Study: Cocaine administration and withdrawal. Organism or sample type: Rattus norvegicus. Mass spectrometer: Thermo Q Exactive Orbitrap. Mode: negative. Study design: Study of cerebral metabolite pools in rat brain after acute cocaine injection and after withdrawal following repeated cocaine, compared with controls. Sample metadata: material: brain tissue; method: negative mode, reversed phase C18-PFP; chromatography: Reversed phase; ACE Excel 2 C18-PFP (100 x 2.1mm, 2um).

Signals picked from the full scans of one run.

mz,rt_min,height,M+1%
990.2,6.02,1.2e4,-
610.2,6.02,1.1e4,-
343.5,6.02,9.2e3,-
680.0,6.02,8.5e3,-
498.6,6.02,8.1e3,38
381.4,6.02,7.4e3,-
604.9,6.02,6.8e3,-
746.7,6.02,6.7e3,54
972.2,6.02,6.5e3,-
625.1,6.02,6.2e3,-
843.3,6.03,2.9e4,-
393.4,6.03,2.5e4,36
889.5,6.03,1.5e4,-
911.2,6.03,1.4e4,-
866.3,6.03,1.3e4,-
852.4,6.03,1.2e4,-
479.4,6.03,9.1e3,-
930.7,6.03,7.7e3,-
638.6,6.03,7.3e3,-
627.1,6.03,1.9e4,-
901.9,6.03,1.6e4,-
958.1,6.03,1.1e4,-
788.5,6.03,9.6e3,-
963.9,6.03,7.9e3,-
986.4,6.03,7.1e3,-
693.0,6.03,6.9e3,-
921.5,6.03,5.8e3,-
947.4,6.03,5.7e3,-
907.3,6.04,2.6e4,-
325.3,6.04,2.6e4,-
607.3,6.04,1.5e4,-
115.0,6.04,1.2e4,-
931.4,6.04,9.3e3,-
942.6,6.04,7.4e3,-
844.1,6.05,3.7e4,71
804.6,6.05,2.1e4,-
888.5,6.05,1.4e4,-
852.1,6.05,1.3e4,-
898.5,6.05,1.3e4,-
607.7,6.05,1.3e4,-
880.4,6.05,1.0e4,-
860.4,6.05,9.5e3,-
839.0,6.05,9.5e3,-
974.9,6.05,6.4e3,-
951.8,6.05,5.7e3,-
329.4,6.06,3.6e4,-
842.2,6.06,3.4e4,84
507.5,6.06,1.7e4,-
826.1,6.06,1.4e4,-
129.0,6.06,1.4e4,-
915.2,6.06,1.3e4,-
882.3,6.06,1.3e4,-
778.3,6.06,1.1e4,-
508.5,6.06,1.1e4,-
278.4,6.06,9.7e3,-
620.4,6.06,9.5e3,-
566.8,6.06,7.6e3,-
606.0,6.06,7.3e3,-
669.0,6.06,7.1e3,-
284.4,6.06,1.8e4,-
976.9,6.06,1.7e4,-
837.3,6.06,1.7e4,-
343.3,6.06,1.6e4,-
625.6,6.06,1.4e4,-
434.8,6.06,1.2e4,-
696.5,6.06,1.2e4,-
814.1,6.06,1.2e4,-
650.3,6.06,1.1e4,-
686.3,6.06,1.1e4,-
865.4,6.06,1.0e4,-
735.6,6.06,7.8e3,-
298.4,6.06,6.2e3,-
812.5,6.06,5.8e3,-
792.3,6.07,3.4e4,-
879.5,6.07,2.4e4,-
841.4,6.07,2.1e4,-
941.9,6.07,1.3e4,-
816.2,6.07,1.3e4,-
954.2,6.07,1.1e4,-
741.8,6.07,1.1e4,-
752.5,6.07,1.0e4,-
451.6,6.07,9.7e3,-
689.7,6.07,8.4e3,-
914.1,6.07,8.1e3,-
803.3,6.07,8.1e3,-
169.0,6.07,7.6e3,-
966.6,6.07,6.9e3,-
693.5,6.07,5.9e3,-
979.1,6.08,3.7e4,-
804.2,6.08,2.2e4,-
651.3,6.08,2.0e4,-
906.0,6.08,1.8e4,-
881.4,6.08,1.6e4,-
888.2,6.08,1.5e4,-
267.3,6.08,1.2e4,-
911.9,6.08,1.1e4,-
980.5,6.08,1.1e4,-
730.4,6.08,1.1e4,-
731.7,6.08,1.1e4,-
740.5,6.08,1.0e4,-
677.7,6.08,7.5e3,-
557.7,6.08,6.8e3,-
618.7,6.08,6.4e3,-
969.5,6.08,5.8e3,-
580.9,6.08,5.7e3,-
616.9,6.09,1.3e4,-
231.2,6.09,9.0e3,-
677.1,6.09,7.3e3,-
679.0,6.09,6.7e3,-
221.1,6.09,6.4e3,-
634.3,6.09,2.4e4,-
864.2,6.09,2.3e4,-
527.4,6.09,2.1e4,47
351.4,6.09,2.0e4,-
860.0,6.09,1.9e4,-
398.5,6.09,1.5e4,-
952.2,6.09,1.5e4,-
939.8,6.09,1.3e4,-
370.7,6.09,1.0e4,-
862.2,6.09,9.9e3,-
992.5,6.09,8.5e3,-
353.4,6.09,8.1e3,-
802.8,6.09,7.8e3,-
989.7,6.09,7.3e3,-
315.3,6.09,7.1e3,-
768.4,6.09,6.1e3,-
656.4,6.10,1.8e4,-
902.2,6.10,1.3e4,-
680.5,6.10,1.3e4,-
851.7,6.10,1.2e4,-
846.9,6.10,1.1e4,-
775.6,6.10,1.1e4,-
721.6,6.10,7.5e3,-
399.2,6.10,7.4e3,-
943.6,6.10,7.2e3,-
883.5,6.11,2.5e4,-
301.2,6.11,1.4e4,-
878.7,6.11,1.2e4,-
414.8,6.11,1.2e4,-
752.7,6.11,1.1e4,-
973.9,6.11,1.0e4,-
825.3,6.11,9.7e3,-
362.4,6.11,9.3e3,-
780.5,6.11,9.1e3,-
776.6,6.11,9.0e3,-
951.1,6.11,8.4e3,-
933.5,6.11,8.1e3,-
593.3,6.11,7.8e3,-
609.3,6.11,7.4e3,-
451.5,6.11,7.3e3,-
701.6,6.11,7.2e3,-
683.6,6.11,6.9e3,-
600.8,6.11,6.3e3,-
443.4,6.11,5.7e3,-
890.3,6.11,2.5e4,-
976.4,6.11,1.7e4,-
686.9,6.11,1.4e4,-
699.6,6.11,1.4e4,-
798.4,6.11,1.4e4,-
654.8,6.11,1.3e4,-
880.7,6.11,1.2e4,-
199.2,6.11,1.2e4,-
703.8,6.11,1.0e4,61
892.2,6.11,9.0e3,-
850.4,6.11,8.2e3,-
988.6,6.11,7.0e3,-
621.0,6.11,6.7e3,-
901.1,6.11,6.4e3,-
572.5,6.11,6.1e3,-
297.4,6.12,1.9e4,-
562.6,6.12,1.7e4,-
906.7,6.12,1.6e4,-
885.1,6.12,1.4e4,-
754.6,6.12,1.1e4,-
652.5,6.12,9.8e3,-
581.5,6.12,8.7e3,-
733.5,6.12,8.5e3,-
946.5,6.12,8.0e3,-
644.8,6.12,7.7e3,-
770.6,6.12,6.8e3,-
970.3,6.12,6.3e3,-
955.1,6.12,5.8e3,-
586.6,6.12,5.7e3,-
868.3,6.13,2.4e4,-
799.5,6.13,2.2e4,-
651.1,6.13,2.2e4,-
979.5,6.13,2.2e4,-
662.9,6.13,1.7e4,-
668.8,6.13,1.4e4,65
415.2,6.13,1.4e4,-
649.1,6.13,1.3e4,-
398.8,6.13,1.1e4,-
606.6,6.13,9.7e3,-
999.1,6.13,9.4e3,-
867.3,6.13,9.3e3,-
777.6,6.13,9.0e3,-
938.4,6.13,7.2e3,-
715.8,6.14,3.8e4,-
805.6,6.14,3.7e4,-
806.5,6.14,3.3e4,-
856.7,6.14,2.0e4,-
758.5,6.14,1.7e4,-
465.5,6.14,9.1e3,44
899.2,6.14,8.9e3,-
991.7,6.14,8.3e3,-
308.4,6.14,8.1e3,-
702.6,6.14,7.7e3,-
887.7,6.14,7.1e3,-
729.6,6.14,6.2e3,-
617.7,6.14,5.8e3,-
810.7,6.14,3.4e4,-
916.9,6.14,1.8e4,-
947.3,6.14,1.2e4,67
852.4,6.14,1.2e4,-
957.9,6.14,1.1e4,71
887.2,6.14,1.0e4,-
608.8,6.14,9.5e3,-
898.0,6.14,7.9e3,-
143.1,6.14,7.6e3,-
561.6,6.15,2.8e4,-
878.2,6.15,2.0e4,-
856.2,6.15,1.7e4,-
648.7,6.15,1.3e4,-
582.6,6.15,1.3e4,-
306.3,6.15,1.2e4,-
815.5,6.15,1.2e4,-
423.4,6.15,1.1e4,-
378.8,6.15,1.1e4,-
933.8,6.15,8.6e3,-
957.1,6.15,7.4e3,-
305.4,6.16,3.5e4,-
977.1,6.16,3.4e4,-
829.4,6.16,2.9e4,-
583.5,6.16,2.2e4,53
615.5,6.16,1.4e4,63
918.9,6.16,1.4e4,-
929.9,6.16,1.1e4,-
927.8,6.16,1.0e4,78
592.8,6.16,1.0e4,-
730.8,6.16,9.0e3,-
423.0,6.16,7.6e3,-
709.6,6.16,6.4e3,-
915.8,6.17,2.5e4,-
859.7,6.17,2.3e4,-
824.2,6.17,1.9e4,-
672.7,6.17,1.3e4,-
779.1,6.17,1.2e4,-
669.2,6.17,1.1e4,-
655.5,6.17,1.1e4,-
776.4,6.17,1.1e4,-
989.1,6.17,9.9e3,79
848.3,6.17,9.6e3,63
381.5,6.17,9.1e3,-
685.1,6.17,8.6e3,-
632.8,6.17,2.2e4,47
888.5,6.17,1.2e4,-
632.0,6.17,1.2e4,-
606.9,6.17,1.1e4,-
658.0,6.17,1.0e4,-
933.0,6.17,7.3e3,-
138.1,6.17,7.0e3,-
667.1,6.17,6.7e3,-
322.4,6.17,6.4e3,-
675.8,6.17,6.0e3,-
579.9,6.17,5.7e3,-
687.6,6.18,3.6e4,38
809.8,6.18,3.4e4,-
855.3,6.18,1.9e4,-
632.5,6.18,1.3e4,-
940.2,6.18,1.3e4,64
657.7,6.18,9.7e3,-
938.1,6.18,9.5e3,-
668.4,6.18,9.1e3,-
996.4,6.18,9.0e3,-
811.9,6.18,7.9e3,-
944.0,6.18,7.9e3,78
851.2,6.18,7.2e3,-
814.2,6.18,6.8e3,-
732.6,6.18,6.3e3,-
748.5,6.18,5.8e3,-
425.3,6.19,2.3e4,31
441.3,6.19,2.0e4,26
680.9,6.19,1.7e4,44
481.4,6.19,1.6e4,-
852.0,6.19,1.2e4,-
662.1,6.19,1.1e4,-
918.6,6.19,1.0e4,68
286.3,6.19,8.6e3,-
815.0,6.19,8.4e3,-
679.9,6.19,7.2e3,-
369.5,6.19,6.7e3,-
865.1,6.20,3.1e4,-
916.2,6.20,2.3e4,-
738.5,6.20,2.1e4,41
811.3,6.20,1.4e4,-
892.7,6.20,1.3e4,-
671.7,6.20,7.9e3,-
813.6,6.20,7.8e3,-
667.5,6.20,6.5e3,-
983.4,6.20,6.1e3,-
962.4,6.20,6.0e3,-
631.2,6.20,1.2e4,-
826.6,6.20,1.2e4,-
901.9,6.20,1.2e4,-
713.8,6.20,9.5e3,-
398.3,6.20,9.0e3,-
912.2,6.20,8.4e3,-
808.3,6.20,8.1e3,-
680.2,6.20,7.4e3,-
629.6,6.20,6.5e3,-
972.6,6.20,6.5e3,-
326.8,6.20,5.7e3,-
846.2,6.21,3.2e4,52
914.6,6.21,2.7e4,-
939.0,6.21,2.7e4,92
878.8,6.21,1.7e4,-
791.6,6.21,1.2e4,-
399.1,6.21,1.1e4,-
673.7,6.21,1.1e4,-
619.7,6.21,8.6e3,-
862.2,6.21,8.5e3,-
966.8,6.21,8.5e3,-
965.9,6.21,7.4e3,-
482.4,6.21,7.1e3,-
628.6,6.21,7.0e3,-
946.0,6.21,5.8e3,-
637.8,6.21,5.7e3,-
865.6,6.22,2.3e4,-
885.6,6.22,2.0e4,42
354.8,6.22,2.0e4,-
883.8,6.22,1.6e4,-
816.3,6.22,1.5e4,-
328.7,6.22,1.2e4,-
969.8,6.22,1.0e4,-
372.8,6.22,1.0e4,-
778.7,6.22,1.0e4,-
684.6,6.22,9.4e3,-
993.1,6.22,7.6e3,-
998.7,6.22,7.5e3,-
974.9,6.22,7.0e3,-
657.1,6.22,6.9e3,-
579.6,6.22,6.5e3,-
946.7,6.22,6.3e3,-
803.0,6.22,5.9e3,-
910.1,6.22,3.5e4,32
823.6,6.22,2.8e4,-
897.2,6.22,2.2e4,-
329.3,6.22,1.9e4,-
698.5,6.22,1.3e4,-
339.5,6.22,1.2e4,27
966.4,6.22,1.2e4,-
840.4,6.22,1.1e4,68
858.5,6.22,1.1e4,-
356.0,6.22,9.3e3,-
798.4,6.22,9.2e3,-
952.9,6.22,8.9e3,-
853.0,6.22,7.9e3,-
928.3,6.22,7.8e3,-
766.4,6.22,6.2e3,-
915.1,6.23,2.1e4,-
861.3,6.23,1.7e4,-
883.1,6.23,1.3e4,-
660.9,6.23,1.3e4,-
778.3,6.23,1.3e4,-
956.7,6.23,1.3e4,-
917.3,6.23,1.3e4,76
779.5,6.23,1.2e4,-
975.7,6.23,1.1e4,-
993.8,6.23,9.4e3,51
871.9,6.23,8.6e3,-
931.3,6.23,8.4e3,-
658.8,6.23,8.2e3,-
684.0,6.23,8.1e3,-
768.8,6.23,7.2e3,-
900.0,6.23,6.6e3,-
914.0,6.23,6.5e3,-
837.9,6.23,6.3e3,64
968.5,6.23,6.1e3,-
744.5,6.23,6.1e3,-
999.6,6.24,3.1e4,-
955.4,6.24,1.7e4,81
886.0,6.24,1.6e4,54
980.7,6.24,1.5e4,-
184.1,6.24,1.3e4,-
167.0,6.24,1.3e4,-
929.4,6.24,1.3e4,-
815.6,6.24,1.0e4,-
753.6,6.24,9.5e3,64
962.8,6.24,8.6e3,89
942.3,6.24,8.6e3,55
950.9,6.24,7.7e3,-
994.2,6.24,6.8e3,71
949.1,6.25,1.5e4,-
935.6,6.25,1.2e4,-
839.9,6.25,9.8e3,52
969.0,6.25,8.8e3,-
884.7,6.25,8.6e3,-
111.0,6.25,8.4e3,-
945.4,6.25,8.3e3,-
250.3,6.25,7.1e3,-
